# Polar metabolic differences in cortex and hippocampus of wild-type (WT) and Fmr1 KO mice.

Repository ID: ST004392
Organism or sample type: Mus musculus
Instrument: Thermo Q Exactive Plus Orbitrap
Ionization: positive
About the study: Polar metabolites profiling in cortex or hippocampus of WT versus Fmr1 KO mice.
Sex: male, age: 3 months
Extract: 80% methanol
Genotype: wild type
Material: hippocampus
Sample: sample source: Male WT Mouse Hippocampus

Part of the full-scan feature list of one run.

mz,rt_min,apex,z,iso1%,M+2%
86.060,5.02,5.2e5,-,-,-
401.250,5.02,3.2e5,1,28,-
139.061,5.02,1.9e5,-,-,-
214.099,5.02,1.7e5,-,-,-
428.203,5.02,1.7e5,-,-,-
601.333,5.02,7.4e4,-,-,-
126.091,5.02,6.4e4,-,-,-
117.139,5.04,1.4e5,-,-,-
253.085,5.04,9.1e4,-,-,-
89.060,5.04,8.3e4,-,-,-
307.151,5.04,7.7e4,-,-,-
104.071,5.07,9.9e5,-,-,-
137.062,5.07,5.7e5,-,-,-
203.103,5.07,2.6e5,-,-,-
120.066,5.07,2.4e5,-,-,-
112.076,5.07,2.1e5,-,-,-
137.070,5.07,1.8e5,-,-,-
96.064,5.07,1.7e5,-,-,-
229.118,5.07,1.3e5,-,-,-
110.072,5.07,1.0e5,-,-,-
131.163,5.07,1.0e5,-,-,-
85.029,5.09,8.9e5,-,-,-
119.086,5.09,4.4e5,-,-,-
136.994,5.09,4.1e5,-,-,-
102.055,5.09,2.6e5,-,-,-
140.071,5.09,2.4e5,-,-,-
150.027,5.09,1.3e5,-,-,-
253.118,5.09,8.0e4,-,-,-
183.107,5.12,2.2e5,-,-,-
122.035,5.12,1.4e5,-,-,-
285.217,5.12,1.2e5,-,-,-
183.088,5.12,1.1e5,-,-,-
331.063,5.12,7.7e4,-,-,-
313.175,5.12,6.8e4,-,-,-
72.081,5.14,5.5e5,-,-,-
201.087,5.14,1.5e5,-,-,-
262.110,5.14,1.3e5,-,-,-
455.187,5.14,1.3e5,-,-,-
95.024,5.14,9.2e4,-,-,-
139.098,5.16,8.9e5,-,-,-
279.093,5.16,7.1e5,-,-,-
264.268,5.16,6.8e5,-,-,-
102.092,5.16,5.2e5,-,-,-
146.980,5.16,4.0e5,-,-,-
84.081,5.16,3.7e5,-,-,-
159.100,5.16,3.7e5,-,-,-
129.102,5.16,3.2e5,-,-,-
193.088,5.16,2.8e5,-,-,-
120.019,5.16,1.9e5,-,-,-
210.114,5.16,1.8e5,-,-,-
126.055,5.16,1.4e5,-,-,-
120.102,5.19,3.7e5,-,-,-
240.109,5.19,2.9e5,-,-,-
169.097,5.19,2.9e5,-,-,-
204.100,5.19,2.6e5,-,-,-
208.098,5.19,2.2e5,-,-,-
232.063,5.19,1.3e5,-,-,-
101.041,5.19,1.3e5,-,-,-
790.556,5.19,1.3e5,-,-,-
364.136,5.21,3.7e5,-,-,-
94.040,5.21,3.6e5,-,-,-
89.079,5.21,1.9e5,-,-,-
255.206,5.21,1.7e5,-,-,-
111.044,5.21,1.5e5,-,-,-
91.029,5.21,1.3e5,-,-,-
239.148,5.21,1.0e5,-,-,-
256.096,5.21,8.0e4,-,-,-
205.119,5.23,6.3e5,-,-,-
283.140,5.23,5.0e5,-,-,-
181.010,5.23,2.2e5,-,-,-
102.128,5.23,1.7e5,-,-,-
177.000,5.23,1.5e5,-,-,-
137.097,5.26,4.3e5,-,-,-
139.046,5.26,3.9e5,-,-,-
300.277,5.26,3.3e5,-,-,-
164.037,5.26,2.2e5,-,-,-
127.123,5.26,2.1e5,-,-,-
229.101,5.26,1.7e5,-,-,-
188.092,5.26,1.2e5,-,-,-
134.060,5.26,1.1e5,-,-,-
145.049,5.28,8.8e5,-,-,-
119.090,5.28,4.6e5,-,-,-
243.170,5.30,7.1e5,-,-,-
196.181,5.30,6.6e5,-,-,-
119.086,5.30,4.9e5,-,-,-
126.066,5.30,4.8e5,-,-,-
152.071,5.30,3.9e5,-,-,-
132.097,5.30,1.6e5,-,-,-
142.086,5.30,7.9e4,-,-,-
89.107,5.30,7.6e4,-,-,-
269.143,5.33,3.8e5,-,-,-
258.108,5.33,2.9e5,-,-,-
137.099,5.33,2.4e5,-,-,-
209.092,5.33,2.1e5,-,-,-
296.069,5.33,2.0e5,-,-,-
253.085,5.35,1.3e5,-,-,-
96.045,5.35,7.7e4,-,-,-
204.147,5.38,3.3e5,-,-,-
86.032,5.38,1.7e5,-,-,-
417.375,5.38,8.5e4,-,-,-
123.040,5.38,8.0e4,-,-,-
204.091,5.42,4.5e5,-,-,-
241.079,5.42,3.6e5,-,-,-
227.139,5.42,3.0e5,-,-,-
264.268,5.45,1.0e6,-,-,-
427.108,5.45,9.1e5,1,16,-
204.152,5.45,5.5e5,-,-,-
204.142,5.45,5.3e5,-,-,-
156.042,5.45,3.6e5,-,-,-
204.100,5.45,3.6e5,-,-,-
204.030,5.45,3.4e5,-,-,-
141.139,5.45,3.1e5,-,-,-
200.201,5.45,2.7e5,-,-,-
205.136,5.45,2.4e5,-,-,-
125.107,5.45,2.1e5,-,-,-
98.097,5.45,1.4e5,-,-,-
428.204,5.45,1.3e5,-,-,-
121.072,5.47,1.5e5,-,-,-
115.087,5.49,2.2e5,-,-,-
300.120,5.49,1.4e5,-,-,-
182.165,5.52,1.4e5,-,-,-
204.153,5.54,6.8e5,-,-,-
204.107,5.54,5.3e5,-,-,-
502.157,5.54,9.6e4,-,-,-
150.027,5.54,8.9e4,-,-,-
328.136,5.56,7.4e5,-,-,-
269.124,5.56,2.1e5,-,-,-
407.238,5.56,2.0e5,-,-,-
192.138,5.56,1.0e5,-,-,-
97.148,5.56,6.5e4,-,-,-
133.032,5.59,9.2e5,-,-,-
76.076,5.59,7.8e5,-,-,-
186.113,5.59,2.1e5,-,-,-
140.143,5.59,1.7e5,-,-,-
215.139,5.59,1.3e5,-,-,-
111.056,5.59,1.2e5,-,-,-
171.100,5.59,8.4e4,-,-,-
118.082,5.61,5.5e5,-,-,-
184.181,5.61,2.1e5,-,-,-
114.111,5.61,2.0e5,-,-,-
567.136,5.61,1.4e5,-,-,-
118.092,5.63,7.6e5,-,-,-
430.156,5.63,3.1e5,-,-,-
204.027,5.63,2.8e5,-,-,-
124.087,5.66,4.5e5,-,-,-
134.081,5.66,2.4e5,-,-,-
259.190,5.66,1.9e5,-,-,-
233.113,5.66,1.9e5,-,-,-
204.174,5.66,1.6e5,-,-,-
171.138,5.66,1.3e5,-,-,-
116.071,5.68,8.4e5,-,-,-
152.057,5.68,3.1e5,-,-,-
102.055,5.68,2.6e5,-,-,-
200.201,5.68,1.9e5,-,-,-
237.164,5.68,1.9e5,-,-,-
168.077,5.68,1.7e5,-,-,-
502.316,5.68,1.7e5,-,-,-
137.074,5.68,1.6e5,-,-,-
372.151,5.68,1.4e5,-,-,-
219.103,5.68,1.3e5,-,-,-
106.087,5.70,7.7e5,-,-,-
321.202,5.70,5.3e5,-,-,-
202.071,5.70,4.1e5,-,-,-
190.107,5.70,3.4e5,-,-,-
136.993,5.70,3.4e5,-,-,-
174.076,5.70,3.2e5,-,-,-
193.155,5.70,2.0e5,-,-,-
509.160,5.70,1.4e5,-,-,-
183.185,5.73,5.9e5,-,-,-
110.072,5.73,1.9e5,-,-,-
281.132,5.73,1.8e5,-,-,-
125.107,5.73,1.5e5,-,-,-
368.193,5.73,1.5e5,-,-,-
74.061,5.73,1.3e5,-,-,-
314.146,5.75,1.1e6,1,14,-
137.061,5.75,8.0e5,-,-,-
127.073,5.75,4.6e5,-,-,-
118.073,5.75,3.5e5,-,-,-
118.099,5.75,3.2e5,-,-,-
269.073,5.75,3.1e5,-,-,-
275.160,5.75,2.3e5,-,-,-
400.182,5.75,1.6e5,-,-,-
137.030,5.78,7.6e5,-,-,-
94.040,5.78,3.7e5,-,-,-
137.099,5.78,3.7e5,-,-,-
545.154,5.78,2.8e5,-,-,-
118.095,5.78,2.7e5,-,-,-
357.187,5.78,2.1e5,-,-,-
257.147,5.78,2.1e5,-,-,-
507.186,5.78,1.9e5,-,-,-
401.130,5.78,1.5e5,-,-,-
139.058,5.80,5.5e5,-,-,-
342.177,5.80,3.5e5,-,-,-
120.019,5.80,2.5e5,-,-,-
173.092,5.80,1.8e5,-,-,-
98.097,5.80,1.5e5,-,-,-
174.113,5.80,1.4e5,-,-,-
232.129,5.80,1.1e5,-,-,-
119.083,5.82,6.3e5,-,-,-
140.068,5.82,2.7e5,-,-,-
